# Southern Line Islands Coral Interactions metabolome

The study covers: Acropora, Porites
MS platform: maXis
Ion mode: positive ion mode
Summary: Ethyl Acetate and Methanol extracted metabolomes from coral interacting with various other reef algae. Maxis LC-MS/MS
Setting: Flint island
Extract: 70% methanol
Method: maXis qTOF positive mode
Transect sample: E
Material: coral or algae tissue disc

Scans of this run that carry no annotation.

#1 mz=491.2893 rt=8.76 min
moz=133.1057, height=312
moz=149.1269, height=326
moz=151.0752, height=354
moz=197.0525, height=312
moz=236.2134, height=354
moz=243.0995, height=312
moz=262.9490, height=333
moz=288.9126, height=319
moz=289.9405, height=319
moz=361.2427, height=319
moz=379.1280, height=319
moz=379.3179, height=376
moz=401.2081, height=340
moz=409.3658, height=340
moz=489.3230, height=999
moz=489.3730, height=489
moz=489.4293, height=361
moz=489.4437, height=545

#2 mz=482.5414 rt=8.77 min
moz=121.0672, height=528
moz=124.1214, height=539
moz=145.0525, height=505
moz=166.0839, height=505
moz=211.1103, height=483
moz=226.2565, height=494
moz=230.2438, height=539
moz=254.2777, height=494
moz=258.2770, height=999
moz=259.2847, height=572
moz=282.3140, height=752
moz=349.1644, height=595
moz=389.8207, height=494
moz=457.1763, height=516
moz=464.5092, height=572
moz=465.5046, height=752
moz=480.2951, height=494
moz=480.5252, height=494

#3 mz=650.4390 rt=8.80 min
moz=111.0774, height=515
moz=158.9674, height=556
moz=164.0130, height=546
moz=182.0827, height=608
moz=230.1386, height=659
moz=285.1687, height=515
moz=320.2317, height=783
moz=375.2632, height=525
moz=410.4827, height=845
moz=418.2533, height=587
moz=478.2889, height=855
moz=568.4224, height=793
moz=569.4153, height=670
moz=569.5419, height=556
moz=590.3998, height=772
moz=591.4049, height=608
moz=591.4368, height=649
moz=648.4231, height=999

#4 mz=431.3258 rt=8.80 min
moz=169.0502, height=999
moz=170.9673, height=325
moz=174.0598, height=288
moz=175.1459, height=340
moz=188.0336, height=295
moz=204.0283, height=379
moz=205.0758, height=280
moz=212.1472, height=340
moz=233.0736, height=295
moz=273.1087, height=439
moz=284.2016, height=379
moz=295.1732, height=409
moz=322.8835, height=280
moz=357.2481, height=303
moz=359.2862, height=333
moz=367.1378, height=333
moz=375.1861, height=280
moz=429.3042, height=288

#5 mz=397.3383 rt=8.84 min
moz=107.0832, height=709
moz=123.0817, height=781
moz=124.0840, height=727
moz=125.0191, height=636
moz=128.9506, height=745
moz=142.0790, height=709
moz=143.1057, height=690
moz=161.1050, height=999
moz=163.0714, height=690
moz=169.0082, height=854
moz=189.1242, height=618
moz=219.8959, height=709
moz=235.1262, height=690
moz=256.1169, height=654
moz=281.1399, height=690
moz=336.2735, height=763
moz=364.1314, height=672
moz=395.3225, height=672

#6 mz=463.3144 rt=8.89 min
moz=129.0792, height=363
moz=134.0304, height=340
moz=135.9125, height=356
moz=139.0747, height=394
moz=147.1429, height=333
moz=150.0640, height=326
moz=163.1066, height=394
moz=165.0927, height=333
moz=168.1060, height=394
moz=259.1704, height=386
moz=293.1791, height=326
moz=323.2012, height=363
moz=351.1757, height=999
moz=368.1674, height=326
moz=401.2598, height=340
moz=403.2317, height=333
moz=461.2825, height=621
moz=461.3568, height=560

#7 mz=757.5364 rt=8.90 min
moz=117.0928, height=600
moz=186.1252, height=693
moz=206.0656, height=600
moz=207.2501, height=639
moz=239.1744, height=573
moz=259.1640, height=679
moz=260.9164, height=826
moz=273.1871, height=999
moz=280.9157, height=693
moz=298.1653, height=626
moz=307.2236, height=719
moz=361.4050, height=613
moz=420.1310, height=626
moz=420.8901, height=666
moz=463.2940, height=573
moz=482.8604, height=586
moz=755.4188, height=826
moz=755.9708, height=639

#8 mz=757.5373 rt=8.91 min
moz=184.0736, height=626
moz=215.1448, height=571
moz=273.1875, height=999
moz=285.8680, height=637
moz=302.2141, height=505
moz=317.1395, height=681
moz=327.9239, height=505
moz=335.2083, height=593
moz=379.1686, height=571
moz=390.2653, height=505
moz=400.2921, height=516
moz=425.2874, height=505
moz=447.2670, height=494
moz=493.1846, height=549
moz=549.3470, height=505
moz=550.3551, height=593
moz=753.6812, height=494
moz=755.5419, height=681

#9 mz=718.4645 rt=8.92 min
moz=117.0908, height=696
moz=158.9622, height=893
moz=175.1326, height=742
moz=247.1319, height=742
moz=253.1060, height=711
moz=277.1460, height=832
moz=279.2151, height=772
moz=300.1106, height=711
moz=311.1505, height=727
moz=362.2345, height=727
moz=381.1967, height=757
moz=403.2482, height=727
moz=420.2172, height=863
moz=463.3069, height=742
moz=477.2967, height=772
moz=603.4614, height=984
moz=657.4164, height=999
moz=714.9922, height=711

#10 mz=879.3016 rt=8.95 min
moz=226.9514, height=144
moz=283.1560, height=96
moz=351.2885, height=90
moz=412.8334, height=102
moz=463.2993, height=132
moz=471.1052, height=999
moz=472.1127, height=148
moz=473.1015, height=604
moz=474.1109, height=158
moz=475.0973, height=202
moz=511.5713, height=86
moz=537.9370, height=94
moz=540.8862, height=86
moz=570.3789, height=94
moz=635.2796, height=94
moz=677.3654, height=90
moz=677.4327, height=94
moz=697.4130, height=94

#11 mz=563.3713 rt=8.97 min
moz=137.1337, height=490
moz=161.0671, height=509
moz=181.0797, height=431
moz=209.1229, height=480
moz=263.1722, height=431
moz=265.1033, height=460
moz=319.2140, height=441
moz=350.1998, height=421
moz=393.2319, height=460
moz=423.2421, height=451
moz=445.3350, height=441
moz=501.4003, height=451
moz=503.3363, height=568
moz=504.3237, height=431
moz=505.3701, height=813
moz=560.3458, height=421
moz=561.3793, height=999
moz=561.4508, height=431

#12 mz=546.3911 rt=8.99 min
moz=123.0837, height=277
moz=165.0516, height=269
moz=181.0928, height=203
moz=183.0627, height=999
moz=207.0776, height=230
moz=376.1858, height=293
moz=377.1935, height=207
moz=432.2447, height=199
moz=434.2525, height=226
moz=435.2553, height=215
moz=437.2169, height=371
moz=438.2310, height=316
moz=489.3119, height=390
moz=543.4296, height=500
moz=543.4783, height=203
moz=543.7609, height=219
moz=544.3591, height=422
moz=544.4329, height=215

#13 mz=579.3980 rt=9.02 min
moz=93.0697, height=164
moz=133.1078, height=164
moz=136.1236, height=146
moz=151.1508, height=255
moz=163.1165, height=149
moz=181.1220, height=270
moz=211.0898, height=149
moz=221.1247, height=146
moz=239.1064, height=146
moz=239.2203, height=188
moz=245.7378, height=176
moz=268.1867, height=152
moz=329.2400, height=146
moz=465.2331, height=185
moz=576.3931, height=270
moz=576.8733, height=234
moz=577.3720, height=999
moz=577.4536, height=173

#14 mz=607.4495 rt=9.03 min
moz=119.0855, height=729
moz=129.0553, height=685
moz=133.1019, height=477
moz=145.0991, height=547
moz=149.1353, height=453
moz=157.1017, height=553
moz=163.1104, height=748
moz=173.1314, height=490
moz=175.1438, height=729
moz=185.1323, height=440
moz=213.1634, height=477
moz=239.1785, height=817
moz=259.2092, height=999
moz=273.1802, height=471
moz=331.2255, height=622
moz=333.2438, height=993
moz=604.4156, height=798
moz=605.4213, height=647

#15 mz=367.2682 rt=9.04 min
moz=121.1008, height=514
moz=123.0768, height=427
moz=137.0913, height=310
moz=138.0952, height=417
moz=139.0792, height=407
moz=179.0680, height=359
moz=180.1409, height=999
moz=184.8940, height=359
moz=198.0424, height=437
moz=199.1531, height=524
moz=213.1652, height=359
moz=221.1927, height=398
moz=227.1794, height=514
moz=245.1827, height=340
moz=251.1271, height=320
moz=277.1917, height=330
moz=280.1386, height=388
moz=365.2231, height=417

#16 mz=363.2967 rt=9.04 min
moz=106.0424, height=109
moz=107.0851, height=111
moz=119.0831, height=134
moz=120.0944, height=107
moz=123.0848, height=264
moz=135.0829, height=107
moz=145.1026, height=109
moz=149.1309, height=132
moz=175.1439, height=109
moz=179.1421, height=999
moz=180.1472, height=148
moz=193.1586, height=197
moz=208.1275, height=130
moz=211.0666, height=111
moz=263.1649, height=121
moz=276.2051, height=109
moz=299.8961, height=111
moz=307.2224, height=343

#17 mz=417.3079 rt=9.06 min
moz=98.0955, height=581
moz=123.1146, height=805
moz=125.0900, height=656
moz=149.1365, height=656
moz=173.0211, height=581
moz=264.1670, height=716
moz=264.9957, height=611
moz=283.2388, height=581
moz=300.1619, height=596
moz=315.1864, height=611
moz=357.2322, height=656
moz=359.1458, height=596
moz=363.8760, height=656
moz=371.2441, height=716
moz=372.3263, height=581
moz=385.2743, height=611
moz=415.2997, height=805
moz=415.3288, height=999

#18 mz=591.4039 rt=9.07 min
moz=127.0723, height=231
moz=140.0693, height=250
moz=149.0223, height=231
moz=165.0900, height=240
moz=190.1378, height=221
moz=267.2653, height=221
moz=273.1114, height=231
moz=325.1648, height=226
moz=335.1749, height=269
moz=356.9351, height=226
moz=433.2991, height=240
moz=445.2415, height=240
moz=476.3398, height=278
moz=479.2567, height=999
moz=480.2635, height=363
moz=588.4186, height=344
moz=589.3820, height=547
moz=589.4844, height=278

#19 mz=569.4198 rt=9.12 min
moz=80.9938, height=256
moz=163.0736, height=690
moz=181.0492, height=999
moz=181.0885, height=324
moz=182.0536, height=294
moz=191.0666, height=245
moz=207.0676, height=396
moz=209.0820, height=426
moz=226.9512, height=215
moz=235.0627, height=370
moz=236.0614, height=287
moz=237.0624, height=362
moz=253.0731, height=844
moz=285.2788, height=298
moz=357.6591, height=222
moz=503.4044, height=222
moz=566.3730, height=268
moz=567.3626, height=377

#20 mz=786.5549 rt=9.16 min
moz=159.0647, height=438
moz=162.1342, height=464
moz=218.1660, height=403
moz=224.1655, height=394
moz=226.9574, height=614
moz=230.1468, height=394
moz=241.1943, height=386
moz=263.1260, height=447
moz=273.1858, height=412
moz=303.9109, height=526
moz=331.1928, height=403
moz=373.2288, height=403
moz=441.3019, height=456
moz=477.3187, height=999
moz=492.2818, height=403
moz=783.5151, height=473
moz=784.1194, height=473
moz=784.1942, height=394

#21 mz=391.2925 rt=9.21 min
moz=107.0883, height=70
moz=109.1017, height=68
moz=149.0232, height=999
moz=150.0288, height=133
moz=167.0304, height=130
moz=189.1730, height=71
moz=235.0932, height=71
moz=261.1415, height=94
moz=271.1284, height=79
moz=278.1770, height=84
moz=316.1483, height=70
moz=331.1462, height=79
moz=348.2092, height=70
moz=373.2410, height=70
moz=388.8898, height=73
moz=389.2000, height=125
moz=389.2521, height=180
moz=389.3075, height=97

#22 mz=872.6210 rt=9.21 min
moz=216.9305, height=175
moz=226.9534, height=185
moz=305.1688, height=145
moz=335.1786, height=148
moz=419.2128, height=242
moz=445.3382, height=145
moz=460.2453, height=145
moz=463.3675, height=161
moz=477.3182, height=461
moz=478.3230, height=999
moz=479.3230, height=397
moz=481.3324, height=182
moz=482.5265, height=629
moz=483.5324, height=256
moz=533.2188, height=192
moz=647.5210, height=151
moz=812.6486, height=148
moz=818.4973, height=165

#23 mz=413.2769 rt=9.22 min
moz=105.0754, height=470
moz=137.0962, height=421
moz=139.1100, height=382
moz=145.1052, height=460
moz=171.0096, height=793
moz=189.0182, height=999
moz=194.2020, height=715
moz=229.1641, height=441
moz=244.8966, height=382
moz=285.1146, height=421
moz=291.1857, height=450
moz=301.1438, height=656
moz=302.1412, height=744
moz=303.1518, height=411
moz=335.0514, height=490
moz=354.2258, height=401
moz=397.3387, height=392
moz=399.2771, height=431

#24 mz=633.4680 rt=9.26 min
moz=119.0822, height=723
moz=128.0633, height=403
moz=145.1054, height=403
moz=161.0942, height=410
moz=161.1321, height=455
moz=173.1318, height=659
moz=185.1389, height=596
moz=223.0939, height=500
moz=226.9508, height=845
moz=239.1738, height=410
moz=263.1234, height=493
moz=267.1211, height=525
moz=267.2077, height=999
moz=292.1503, height=589
moz=319.2338, height=506
moz=321.2345, height=410
moz=336.2025, height=525
moz=359.2654, height=423

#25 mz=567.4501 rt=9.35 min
moz=202.1202, height=335
moz=220.1301, height=148
moz=221.1165, height=77
moz=226.9510, height=193
moz=230.1161, height=231
moz=230.2513, height=70
moz=248.1273, height=999
moz=249.1299, height=240
moz=253.0990, height=76
moz=266.1382, height=915
moz=267.1416, height=123
moz=348.1388, height=70
moz=400.2466, height=200
moz=456.2864, height=66
moz=460.2643, height=450
moz=512.3669, height=272
moz=520.5905, height=65
moz=565.3870, height=76

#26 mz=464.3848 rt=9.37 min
moz=121.1022, height=504
moz=125.0609, height=266
moz=134.0954, height=232
moz=148.1111, height=341
moz=149.0944, height=229
moz=150.0955, height=185
moz=167.1051, height=301
moz=176.0525, height=166
moz=176.1066, height=999
moz=177.0892, height=398
moz=194.1189, height=589
moz=204.1028, height=326
moz=222.1128, height=893
moz=223.1175, height=338
moz=277.1815, height=175
moz=293.1376, height=169
moz=395.3031, height=172
moz=461.3518, height=216

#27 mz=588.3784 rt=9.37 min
moz=165.0847, height=500
moz=177.0972, height=522
moz=178.0732, height=677
moz=207.1343, height=555
moz=231.1231, height=500
moz=249.1073, height=488
moz=249.1765, height=588
moz=310.3076, height=488
moz=333.1793, height=488
moz=385.1772, height=500
moz=431.2718, height=577
moz=431.3824, height=522
moz=454.8166, height=522
moz=457.4137, height=544
moz=498.9680, height=600
moz=499.4304, height=766
moz=585.4443, height=999
moz=586.8445, height=500

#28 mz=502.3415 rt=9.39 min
moz=105.0732, height=571
moz=122.0982, height=584
moz=158.9594, height=675
moz=163.0772, height=584
moz=165.0542, height=636
moz=194.1934, height=661
moz=211.1332, height=610
moz=217.1238, height=545
moz=225.1203, height=882
moz=235.0949, height=597
moz=275.1246, height=661
moz=299.1557, height=597
moz=306.2821, height=675
moz=346.2729, height=571
moz=441.4278, height=584
moz=472.3169, height=597
moz=485.3940, height=999
moz=499.3808, height=818

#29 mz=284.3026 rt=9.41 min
moz=97.1019, height=398
moz=97.8827, height=349
moz=98.0953, height=349
moz=110.0975, height=341
moz=112.1149, height=325
moz=117.0756, height=382
moz=127.9984, height=325
moz=141.1384, height=357
moz=154.1633, height=357
moz=184.1099, height=569
moz=186.1006, height=382
moz=186.1250, height=325
moz=240.2252, height=325
moz=242.2531, height=439
moz=252.2655, height=382
moz=266.2821, height=999
moz=267.2874, height=503
moz=284.2998, height=333

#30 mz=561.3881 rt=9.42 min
moz=112.0674, height=496
moz=169.0466, height=351
moz=181.0901, height=366
moz=226.9608, height=343
moz=237.1157, height=999
moz=255.1300, height=351
moz=263.0394, height=336
moz=283.1251, height=397
moz=304.1718, height=496
moz=305.1271, height=343
moz=361.2667, height=351
moz=415.2824, height=397
moz=449.2447, height=382
moz=485.3786, height=404
moz=492.3397, height=351
moz=558.4332, height=587
moz=559.3687, height=450
moz=559.4261, height=984

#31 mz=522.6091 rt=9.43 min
moz=109.1029, height=574
moz=111.0793, height=436
moz=123.0748, height=999
moz=151.0800, height=500
moz=185.8862, height=467
moz=232.9031, height=457
moz=233.2282, height=446
moz=252.8741, height=467
moz=275.1646, height=446
moz=298.3407, height=489
moz=337.1128, height=584
moz=392.1978, height=467
moz=412.2582, height=446
moz=421.2537, height=489
moz=465.1602, height=446
moz=496.3095, height=489
moz=519.3353, height=521
moz=520.8141, height=446

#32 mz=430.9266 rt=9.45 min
moz=144.1023, height=207
moz=157.0881, height=211
moz=158.9657, height=543
moz=191.1794, height=226
moz=226.9505, height=999
moz=227.9604, height=202
moz=262.1556, height=264
moz=277.1755, height=226
moz=319.1520, height=226
moz=333.1703, height=211
moz=360.3248, height=230
moz=360.3690, height=207
moz=371.2903, height=298
moz=389.3335, height=351
moz=429.2570, height=255
moz=429.2916, height=375
moz=429.3265, height=451
moz=429.3790, height=389

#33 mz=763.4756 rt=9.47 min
moz=153.0997, height=286
moz=158.9678, height=309
moz=184.0782, height=988
moz=216.9272, height=410
moz=226.9510, height=337
moz=263.2422, height=297
moz=324.2211, height=297
moz=327.2168, height=309
moz=422.3278, height=303
moz=423.2527, height=280
moz=429.3730, height=443
moz=430.3082, height=303
moz=703.4575, height=348
moz=703.4904, height=449
moz=736.4197, height=326
moz=759.5804, height=421
moz=760.4951, height=999
moz=761.4971, height=561

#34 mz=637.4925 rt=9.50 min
moz=108.0853, height=247
moz=226.9501, height=999
moz=251.1302, height=252
moz=297.1314, height=247
moz=351.2123, height=238
moz=353.2044, height=284
moz=353.3192, height=247
moz=371.1632, height=270
moz=463.4612, height=238
moz=465.3239, height=344
moz=467.0544, height=257
moz=577.4409, height=312
moz=577.4837, height=261
moz=578.4706, height=325
moz=634.4257, height=298
moz=635.4069, height=371
moz=635.4380, height=440
moz=635.5126, height=266

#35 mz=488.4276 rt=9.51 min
moz=105.0695, height=479
moz=167.0604, height=459
moz=184.8948, height=438
moz=207.1389, height=459
moz=216.9286, height=550
moz=242.2754, height=479
moz=303.1252, height=520
moz=333.2729, height=601
moz=375.2124, height=652
moz=375.2231, height=500
moz=379.2180, height=449
moz=415.3726, height=612
moz=430.3102, height=754
moz=431.3926, height=601
moz=442.2702, height=449
moz=485.3967, height=989
moz=485.5332, height=500
moz=486.4044, height=999

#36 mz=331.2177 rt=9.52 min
moz=89.9497, height=740
moz=103.0554, height=647
moz=109.1061, height=999
moz=119.0850, height=888
moz=120.1058, height=722
moz=123.0817, height=684
moz=129.0569, height=555
moz=146.0637, height=740
moz=147.0829, height=592
moz=159.0980, height=352
moz=192.1766, height=777
moz=200.1438, height=333
moz=204.2445, height=333
moz=244.8503, height=647
moz=255.1465, height=666
moz=268.2659, height=315
moz=329.2087, height=518

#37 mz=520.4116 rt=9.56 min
moz=137.1328, height=185
moz=151.1438, height=187
moz=161.0948, height=150
moz=190.1232, height=183
moz=191.1079, height=340
moz=192.1116, height=294
moz=232.1355, height=249
moz=250.1458, height=999
moz=251.1481, height=175
moz=278.1338, height=232
moz=362.2679, height=163
moz=408.2796, height=183
moz=506.5740, height=160
moz=517.3876, height=232
moz=517.4625, height=299
moz=518.2471, height=183
moz=518.4707, height=397
moz=520.4054, height=385

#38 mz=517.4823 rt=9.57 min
moz=131.0837, height=225
moz=172.1220, height=150
moz=176.9362, height=178
moz=191.1087, height=162
moz=209.1216, height=162
moz=232.1316, height=334
moz=240.2656, height=153
moz=250.1429, height=999
moz=251.1486, height=187
moz=296.1537, height=256
moz=387.3416, height=153
moz=408.2726, height=247
moz=409.2922, height=222
moz=445.2968, height=178
moz=450.2581, height=165
moz=514.5359, height=184
moz=515.4406, height=297
moz=515.5367, height=203

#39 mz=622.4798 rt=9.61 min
moz=97.0673, height=675
moz=107.0863, height=633
moz=113.0578, height=633
moz=195.1350, height=999
moz=226.9492, height=647
moz=233.2222, height=633
moz=263.1815, height=689
moz=269.0842, height=675
moz=323.2193, height=661
moz=459.3835, height=647
moz=503.3981, height=689
moz=519.4118, height=661
moz=619.4001, height=858
moz=619.7379, height=732
moz=620.0699, height=858
moz=620.4486, height=788
moz=620.5285, height=858
moz=620.9447, height=675

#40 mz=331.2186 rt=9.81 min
moz=125.0901, height=762
moz=139.0794, height=948
moz=141.0013, height=779
moz=175.0087, height=627
moz=187.1528, height=627
moz=200.1348, height=644
moz=214.2508, height=559
moz=215.0673, height=610
moz=218.8931, height=610
moz=241.1577, height=610
moz=242.0703, height=627
moz=244.9463, height=593
moz=245.1114, height=711
moz=254.1105, height=762
moz=272.0928, height=695
moz=305.0506, height=593
moz=317.1081, height=999
moz=329.1520, height=762

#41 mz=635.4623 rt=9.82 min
moz=115.0752, height=109
moz=157.0956, height=102
moz=158.9646, height=157
moz=181.0874, height=115
moz=208.9297, height=102
moz=226.9503, height=823
moz=396.1808, height=107
moz=407.2824, height=161
moz=505.3198, height=135
moz=521.3100, height=126
moz=523.3240, height=348
moz=525.3295, height=152
moz=543.5075, height=113
moz=590.9268, height=146
moz=595.7215, height=122
moz=632.4576, height=209
moz=633.4334, height=999
moz=633.5123, height=126

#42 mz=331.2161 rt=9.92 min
moz=111.0817, height=400
moz=160.1214, height=630
moz=193.1858, height=415
moz=214.0911, height=584
moz=229.1856, height=523
moz=233.0282, height=261
moz=236.1314, height=523
moz=240.2844, height=753
moz=263.1207, height=492
moz=269.2644, height=630
moz=272.1493, height=692
moz=285.1487, height=676
moz=287.1992, height=584
moz=313.1800, height=722
moz=314.7211, height=384
moz=316.2199, height=476
moz=327.3588, height=630
moz=329.2000, height=999

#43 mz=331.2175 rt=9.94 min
moz=92.0723, height=849
moz=111.1130, height=566
moz=125.1058, height=683
moz=145.0622, height=699
moz=163.0357, height=999
moz=165.0878, height=599
moz=167.0113, height=666
moz=178.1004, height=750
moz=181.1171, height=699
moz=200.8538, height=483
moz=230.0661, height=533
moz=240.2626, height=599
moz=261.1548, height=500
moz=289.1856, height=866
moz=316.1807, height=616
moz=317.1400, height=599
moz=329.1506, height=549
moz=329.1994, height=733

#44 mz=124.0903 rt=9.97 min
moz=94.0651, height=358
moz=106.0652, height=935
moz=107.0694, height=999
moz=107.0998, height=73
moz=108.0771, height=367
moz=109.0725, height=165
moz=120.0814, height=302
moz=121.0878, height=660
moz=121.9622, height=302
moz=122.0942, height=284

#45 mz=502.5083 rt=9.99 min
moz=111.0080, height=532
moz=151.0361, height=532
moz=168.0751, height=448
moz=177.0817, height=457
moz=199.1226, height=448
moz=239.0822, height=429
moz=239.1191, height=485
moz=245.1164, height=737
moz=249.2199, height=467
moz=252.8684, height=495
moz=260.1744, height=457
moz=287.2424, height=457
moz=293.2133, height=523
moz=319.1743, height=485
moz=384.0189, height=448
moz=457.2770, height=439
moz=465.3664, height=831
moz=500.5142, height=999

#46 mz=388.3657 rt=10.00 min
moz=97.9300, height=647
moz=120.9665, height=520
moz=125.0590, height=535
moz=133.1012, height=605
moz=149.0224, height=605
moz=184.8881, height=999
moz=233.0915, height=633
moz=240.8982, height=605
moz=242.1881, height=619
moz=263.1653, height=802
moz=287.1379, height=732
moz=317.2110, height=549
moz=320.2740, height=507
moz=329.1719, height=591
moz=333.2795, height=633
moz=345.2409, height=507
moz=369.1918, height=507
moz=386.2922, height=577

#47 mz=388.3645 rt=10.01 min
moz=151.1097, height=641
moz=163.1501, height=567
moz=215.0531, height=581
moz=219.0909, height=596
moz=253.1031, height=596
moz=258.1819, height=656
moz=279.2209, height=551
moz=303.2013, height=596
moz=317.1797, height=731
moz=317.2101, height=596
moz=319.2282, height=567
moz=321.1371, height=641
moz=327.3478, height=626
moz=341.2003, height=999
moz=342.7534, height=686
moz=344.2178, height=641
moz=346.2444, height=611
moz=386.3437, height=745

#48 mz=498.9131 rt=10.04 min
moz=153.1596, height=84
moz=158.9639, height=380
moz=226.9519, height=999
moz=239.1289, height=84
moz=255.2578, height=96
moz=274.0570, height=86
moz=347.1932, height=100
moz=367.1914, height=89
moz=388.1141, height=87
moz=388.3508, height=118
moz=432.4308, height=91
moz=459.5167, height=86
moz=496.3243, height=114
moz=496.5679, height=95
moz=496.8346, height=171
moz=497.2422, height=103
moz=497.3248, height=120
moz=497.3548, height=87

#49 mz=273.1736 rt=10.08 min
moz=119.0874, height=505
moz=161.1306, height=433
moz=178.1062, height=385
moz=184.0759, height=373
moz=209.9444, height=72
moz=234.9954, height=445
moz=247.1326, height=265
moz=271.2181, height=999

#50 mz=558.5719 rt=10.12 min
moz=135.0463, height=521
moz=157.1008, height=487
moz=215.1434, height=412
moz=216.9251, height=722
moz=218.9169, height=999
moz=218.9376, height=420
moz=232.9307, height=369
moz=235.0801, height=453
moz=238.1078, height=361
moz=261.2255, height=378
moz=347.2113, height=403
moz=461.3524, height=369
moz=525.3646, height=713
moz=526.8595, height=453
moz=554.8795, height=378
moz=556.3521, height=386
moz=556.4648, height=529
moz=556.7047, height=453

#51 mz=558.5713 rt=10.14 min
moz=97.0674, height=694
moz=200.0731, height=621
moz=209.1141, height=573
moz=216.9250, height=633
moz=226.9535, height=999
moz=230.9272, height=646
moz=275.1945, height=670
moz=333.2669, height=609
moz=373.2300, height=621
moz=406.3075, height=621
moz=406.7048, height=658
moz=439.2570, height=560
moz=473.4087, height=573
moz=480.4892, height=682
moz=532.6911, height=609
moz=555.4249, height=829
moz=555.4677, height=950
moz=556.4578, height=719

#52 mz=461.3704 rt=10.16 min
moz=111.1046, height=393
moz=191.0697, height=478
moz=251.1286, height=393
moz=259.1388, height=410
moz=306.3212, height=512
moz=313.2219, height=435
moz=329.1722, height=410
moz=337.1717, height=384
moz=347.1669, height=384
moz=395.2036, height=410
moz=399.3597, height=546
moz=403.2643, height=427
moz=419.3202, height=393
moz=443.3553, height=444
moz=459.2176, height=393
moz=459.2488, height=521
moz=459.3544, height=999
moz=459.4121, height=862

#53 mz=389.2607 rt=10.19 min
moz=109.1035, height=520
moz=124.1256, height=520
moz=131.0081, height=440
moz=146.0895, height=400
moz=155.0787, height=380
moz=158.9717, height=500
moz=176.0709, height=460
moz=177.1077, height=479
moz=179.9932, height=450
moz=207.0978, height=470
moz=209.0846, height=520
moz=275.1540, height=380
moz=277.1351, height=380
moz=295.1515, height=430
moz=331.2615, height=510
moz=341.1895, height=520
moz=387.2327, height=999
moz=387.2775, height=829

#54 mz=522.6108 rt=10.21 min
moz=123.1187, height=632
moz=139.0322, height=556
moz=149.1266, height=569
moz=226.1246, height=569
moz=268.2935, height=569
moz=270.3125, height=569
moz=282.3251, height=948
moz=317.2008, height=670
moz=459.2672, height=569
moz=480.3219, height=569
moz=481.2458, height=556
moz=483.3395, height=973
moz=505.4889, height=582
moz=506.4914, height=708
moz=519.3329, height=923
moz=519.3907, height=796
moz=520.3771, height=897
moz=520.5590, height=999

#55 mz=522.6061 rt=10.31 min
moz=127.0744, height=230
moz=135.1154, height=196
moz=209.1338, height=188
moz=237.1440, height=284
moz=278.1735, height=184
moz=286.3061, height=184
moz=308.3310, height=188
moz=331.2256, height=177
moz=387.3564, height=177
moz=389.1631, height=215
moz=463.3072, height=234
moz=464.5160, height=303
moz=502.3396, height=181
moz=505.4715, height=181
moz=519.3182, height=204
moz=519.3949, height=999
moz=519.5616, height=323
moz=520.4045, height=622

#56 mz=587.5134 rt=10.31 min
moz=111.0058, height=638
moz=158.9820, height=386
moz=169.0982, height=437
moz=226.9436, height=554
moz=335.2005, height=386
moz=406.0138, height=395
moz=410.3686, height=546
moz=499.4891, height=890
moz=525.4814, height=655
moz=527.4453, height=403
moz=550.8443, height=445
moz=569.4866, height=554
moz=572.5054, height=395
moz=584.4234, height=462
moz=584.9952, height=479
moz=585.4067, height=697
moz=585.4814, height=999
moz=585.5500, height=596

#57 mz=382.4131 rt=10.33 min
moz=133.9683, height=161
moz=150.0984, height=141
moz=158.1545, height=999
moz=159.1594, height=239
moz=160.1590, height=165
moz=172.1717, height=145
moz=173.0214, height=239
moz=173.0580, height=222
moz=191.0531, height=141
moz=191.1824, height=178
moz=218.1138, height=131
moz=225.7902, height=138
moz=278.0977, height=135
moz=281.1329, height=178
moz=313.1690, height=131
moz=340.1383, height=148
moz=344.1400, height=138
moz=344.3025, height=138

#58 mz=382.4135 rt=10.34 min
moz=90.9796, height=44
moz=97.0892, height=48
moz=109.1042, height=37
moz=121.0652, height=45
moz=123.0453, height=44
moz=125.0972, height=37
moz=140.1454, height=113
moz=158.0505, height=41
moz=158.1298, height=36
moz=158.1543, height=999
moz=159.1585, height=176
moz=160.1744, height=36
moz=173.1763, height=44
moz=191.1443, height=45
moz=226.1169, height=41
moz=232.7308, height=46
moz=321.9977, height=45
moz=364.3881, height=70

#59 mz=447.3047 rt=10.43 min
moz=135.1271, height=288
moz=158.9648, height=276
moz=174.0069, height=294
moz=178.9915, height=276
moz=193.0837, height=521
moz=259.0271, height=331
moz=268.3239, height=288
moz=273.1772, height=300
moz=301.1835, height=349
moz=307.1537, height=362
moz=333.1739, height=319
moz=334.2501, height=276
moz=359.2643, height=325
moz=387.2845, height=362
moz=403.1877, height=306
moz=445.2645, height=999
moz=445.3392, height=466
moz=445.3628, height=380

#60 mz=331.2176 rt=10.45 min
moz=48.9220, height=893
moz=118.0639, height=999
moz=119.0781, height=893
moz=123.0748, height=850
moz=203.1049, height=723
moz=236.1465, height=553
moz=241.2627, height=829
moz=252.7575, height=723
moz=257.1110, height=850
moz=262.1878, height=319
moz=273.0621, height=595
moz=275.1182, height=786
moz=301.1593, height=659
moz=315.1794, height=680
moz=328.3994, height=786
moz=329.1898, height=680

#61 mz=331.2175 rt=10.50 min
moz=107.0845, height=399
moz=129.0774, height=999
moz=165.0446, height=600
moz=169.0886, height=483
moz=170.8842, height=449
moz=172.1119, height=899
moz=185.1060, height=733
moz=193.1610, height=583
moz=193.1987, height=616
moz=217.0925, height=516
moz=231.1091, height=733
moz=268.2726, height=500
moz=269.1307, height=866
moz=273.1486, height=433
moz=275.1291, height=483
moz=301.1638, height=616
moz=305.1246, height=433
moz=329.1945, height=600

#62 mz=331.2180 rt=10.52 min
moz=119.0848, height=392
moz=123.0793, height=744
moz=132.0860, height=901
moz=175.0378, height=705
moz=188.9570, height=823
moz=234.8726, height=548
moz=244.1684, height=725
moz=260.1580, height=490
moz=277.1691, height=999
moz=301.1251, height=803
moz=329.1396, height=529
moz=329.1865, height=725

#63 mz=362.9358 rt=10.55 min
moz=123.0395, height=214
moz=158.9634, height=707
moz=173.0840, height=201
moz=196.1148, height=210
moz=226.9479, height=558
moz=231.0963, height=189
moz=235.1348, height=180
moz=248.7298, height=223
moz=260.1711, height=189
moz=263.1232, height=184
moz=270.2476, height=214
moz=293.1660, height=236
moz=294.1736, height=201
moz=307.1642, height=206
moz=360.2153, height=313
moz=361.1470, height=279
moz=361.2298, height=999
moz=361.2759, height=703

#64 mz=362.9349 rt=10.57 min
moz=137.0496, height=218
moz=158.9630, height=999
moz=159.9725, height=229
moz=163.0990, height=229
moz=207.1012, height=240
moz=226.9512, height=982
moz=247.1285, height=268
moz=250.1854, height=224
moz=264.1672, height=257
moz=287.1412, height=213
moz=298.1346, height=240
moz=299.2043, height=246
moz=301.8887, height=300
moz=307.2307, height=240
moz=319.1565, height=229
moz=347.1331, height=207
moz=361.2287, height=535
moz=361.2715, height=437

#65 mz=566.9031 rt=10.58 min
moz=90.9907, height=102
moz=123.0439, height=84
moz=123.0793, height=93
moz=158.9624, height=251
moz=193.8554, height=82
moz=226.9505, height=999
moz=227.9520, height=81
moz=233.1462, height=82
moz=276.2646, height=131
moz=277.2982, height=84
moz=280.9225, height=100
moz=324.3258, height=84
moz=343.0329, height=91
moz=563.3862, height=314
moz=564.3760, height=316
moz=564.4821, height=113
moz=565.3260, height=113
moz=565.3618, height=144

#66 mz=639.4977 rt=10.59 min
moz=146.0757, height=37
moz=161.0590, height=103
moz=162.0658, height=43
moz=179.0717, height=106
moz=195.1048, height=60
moz=197.0824, height=86
moz=201.0995, height=37
moz=207.0670, height=144
moz=225.0758, height=999
moz=226.0767, height=155
moz=226.9492, height=63
moz=243.0865, height=187
moz=264.1250, height=55
moz=283.2665, height=49
moz=306.9105, height=39
moz=314.1881, height=35
moz=367.1495, height=35
moz=433.2853, height=46

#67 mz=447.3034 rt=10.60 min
moz=107.9637, height=330
moz=113.8678, height=359
moz=152.0679, height=330
moz=175.0328, height=352
moz=176.0031, height=345
moz=205.1272, height=330
moz=225.0494, height=323
moz=235.1384, height=417
moz=259.0280, height=323
moz=261.0200, height=316
moz=263.1917, height=373
moz=264.1031, height=309
moz=277.1298, height=338
moz=361.2357, height=316
moz=387.2825, height=503
moz=445.2744, height=546
moz=445.3294, height=999
moz=445.3676, height=575

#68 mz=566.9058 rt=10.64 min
moz=125.1392, height=104
moz=158.9633, height=365
moz=172.1246, height=131
moz=221.1992, height=110
moz=226.9504, height=999
moz=227.9511, height=108
moz=282.3286, height=120
moz=283.0986, height=106
moz=294.9337, height=110
moz=435.2035, height=115
moz=501.4644, height=142
moz=531.4608, height=108
moz=563.3798, height=124
moz=563.4240, height=264
moz=564.4112, height=280
moz=564.8064, height=104
moz=565.3215, height=101
moz=565.3730, height=239

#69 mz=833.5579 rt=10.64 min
moz=220.9270, height=176
moz=226.9494, height=542
moz=295.1154, height=172
moz=346.1665, height=362
moz=362.9229, height=222
moz=364.1758, height=549
moz=406.2032, height=193
moz=420.8825, height=246
moz=430.9120, height=246
moz=438.1523, height=204
moz=490.8889, height=208
moz=494.5635, height=999
moz=495.5670, height=584
moz=498.9009, height=236
moz=620.3826, height=197
moz=763.5344, height=183
moz=830.5797, height=707
moz=831.5763, height=274

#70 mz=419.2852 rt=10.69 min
moz=111.0483, height=578
moz=147.0470, height=578
moz=156.0677, height=618
moz=178.0822, height=539
moz=193.0893, height=999
moz=218.9235, height=578
moz=234.0840, height=565
moz=235.1419, height=683
moz=237.1605, height=565
moz=289.1187, height=789
moz=291.2275, height=592
moz=313.1981, height=670
moz=354.0959, height=657
moz=359.2757, height=670
moz=360.2194, height=605
moz=401.2934, height=605
moz=417.2568, height=657
moz=417.3040, height=854

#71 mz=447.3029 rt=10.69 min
moz=99.0820, height=695
moz=107.9681, height=869
moz=179.0001, height=680
moz=188.9850, height=680
moz=193.1087, height=999
moz=221.1347, height=796
moz=277.1567, height=826
moz=292.2915, height=782
moz=293.1735, height=956
moz=319.2288, height=753
moz=331.1658, height=826
moz=333.2866, height=695
moz=385.2225, height=956
moz=391.1358, height=767
moz=399.2268, height=724
moz=402.4275, height=796
moz=445.2880, height=970
moz=445.3712, height=782

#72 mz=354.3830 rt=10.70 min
moz=102.0901, height=851
moz=112.1142, height=685
moz=123.0422, height=962
moz=130.9702, height=647
moz=185.1170, height=740
moz=191.0647, height=758
moz=208.1976, height=832
moz=214.1588, height=647
moz=223.0894, height=814
moz=237.1053, height=814
moz=249.1046, height=685
moz=251.1569, height=647
moz=268.1327, height=721
moz=281.0704, height=832
moz=284.3029, height=796
moz=298.3069, height=777
moz=299.3156, height=999
moz=335.7487, height=796

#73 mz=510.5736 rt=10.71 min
moz=152.0779, height=299
moz=205.1263, height=331
moz=221.0755, height=331
moz=254.2872, height=445
moz=255.2931, height=433
moz=256.2607, height=293
moz=267.1201, height=299
moz=282.3156, height=948
moz=286.0338, height=394
moz=433.4709, height=394
moz=441.2945, height=299
moz=492.5587, height=369
moz=493.5395, height=458
moz=507.3253, height=458
moz=507.7811, height=343
moz=508.3301, height=471
moz=508.5457, height=999
moz=508.5929, height=445

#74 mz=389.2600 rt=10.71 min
moz=114.0932, height=519
moz=140.9924, height=532
moz=149.0351, height=766
moz=193.0754, height=545
moz=249.1485, height=558
moz=257.1153, height=597
moz=259.1715, height=545
moz=270.1996, height=545
moz=274.2551, height=506
moz=286.2021, height=571
moz=287.1389, height=597
moz=293.1598, height=545
moz=294.1660, height=493
moz=319.2359, height=662
moz=329.1758, height=493
moz=331.1875, height=519
moz=331.2180, height=519
moz=387.2275, height=999
